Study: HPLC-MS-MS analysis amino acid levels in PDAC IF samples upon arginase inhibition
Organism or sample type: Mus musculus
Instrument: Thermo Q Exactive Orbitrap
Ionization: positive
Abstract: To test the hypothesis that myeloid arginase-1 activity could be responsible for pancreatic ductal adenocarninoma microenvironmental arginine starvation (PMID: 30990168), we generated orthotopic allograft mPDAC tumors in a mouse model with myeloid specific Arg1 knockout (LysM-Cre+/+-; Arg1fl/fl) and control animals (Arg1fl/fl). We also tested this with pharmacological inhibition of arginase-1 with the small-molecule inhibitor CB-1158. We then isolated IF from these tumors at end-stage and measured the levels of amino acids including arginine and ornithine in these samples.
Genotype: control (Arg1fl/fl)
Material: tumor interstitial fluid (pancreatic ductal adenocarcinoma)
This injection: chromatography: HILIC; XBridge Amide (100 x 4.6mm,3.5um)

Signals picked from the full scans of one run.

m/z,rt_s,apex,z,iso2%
254.186,377,4.3e4,-,-
400.269,377,4.1e4,-,-
185.164,377,3.1e4,-,-
497.235,377,3.0e4,-,-
60.045,379,7.0e5,-,-
453.167,379,6.5e5,-,-
353.232,379,6.3e5,1,-
409.197,379,6.2e5,1,-
415.211,379,5.9e5,-,-
432.237,379,4.8e5,-,-
117.113,379,4.3e5,-,-
212.118,379,4.0e5,-,-
332.243,379,3.4e5,-,-
393.285,379,3.2e5,-,-
475.325,379,3.2e5,-,-
434.312,379,3.1e5,-,-
153.090,379,3.0e5,-,-
227.175,379,2.9e5,-,-
239.175,379,2.9e5,-,-
388.269,379,2.8e5,1,-
491.299,379,1.7e5,-,-
286.248,379,1.5e5,-,-
335.221,379,1.3e5,-,-
414.214,379,1.3e5,-,-
214.180,379,1.2e5,-,-
155.087,379,9.6e4,-,-
365.156,379,9.5e4,-,-
225.072,379,9.2e4,-,-
420.192,379,8.1e4,-,-
393.225,379,7.0e4,-,-
161.993,379,6.9e4,-,-
266.151,379,6.7e4,-,-
224.088,379,5.5e4,-,-
407.185,379,5.2e4,-,-
216.196,379,5.2e4,-,-
223.117,379,4.8e4,-,-
251.077,379,4.8e4,-,-
172.097,379,4.4e4,-,-
240.028,379,4.2e4,-,-
440.181,379,3.7e4,-,-
208.075,379,3.7e4,-,-
124.024,379,3.4e4,-,-
225.189,379,3.3e4,-,-
216.028,379,3.1e4,-,-
216.159,379,2.9e4,-,-
281.089,379,2.5e4,-,-
286.201,380,7.1e5,1,-
222.055,380,6.6e5,1,-
146.019,380,2.5e5,-,-
245.099,380,2.0e5,-,-
476.228,380,1.8e5,1,-
261.073,380,1.4e5,-,-
418.175,380,9.6e4,-,-
423.153,380,9.3e4,-,-
208.064,380,6.5e4,-,-
307.267,380,5.2e4,-,-
241.227,380,4.1e4,-,-
317.210,380,3.9e4,-,-
240.144,380,3.6e4,-,-
324.158,380,3.2e4,-,-
202.994,380,3.2e4,-,-
232.191,380,3.0e4,-,-
116.071,382,7.7e5,-,-
206.077,382,2.1e5,-,-
163.133,382,1.6e5,-,-
372.285,382,1.4e5,-,-
339.275,382,1.3e5,-,-
315.134,382,1.0e5,-,-
430.338,382,8.8e4,-,-
429.318,382,7.3e4,-,-
456.132,382,6.8e4,-,-
410.337,382,6.2e4,-,-
247.108,382,5.7e4,-,-
274.201,382,4.3e4,-,-
206.027,382,4.0e4,-,-
309.129,382,3.9e4,-,-
218.033,382,3.9e4,-,-
167.074,382,3.7e4,-,-
164.118,382,3.1e4,-,-
218.943,383,7.1e5,1,13
165.051,383,6.9e5,1,13
150.058,383,4.6e5,-,-
202.969,383,4.4e5,-,-
208.111,383,4.0e5,-,-
265.179,383,3.2e5,-,-
222.005,383,3.1e5,-,-
188.014,383,2.8e5,-,-
234.917,383,2.6e5,-,-
237.979,383,2.5e5,-,-
172.040,383,1.7e5,-,-
186.995,383,1.6e5,-,-
183.061,383,1.5e5,-,-
278.955,383,1.5e5,-,-
294.929,383,1.2e5,-,-
300.946,383,1.1e5,-,-
196.952,383,1.1e5,-,-
267.176,383,1.0e5,-,-
315.238,383,8.6e4,-,-
166.051,383,8.4e4,-,-
86.060,383,8.1e4,-,-
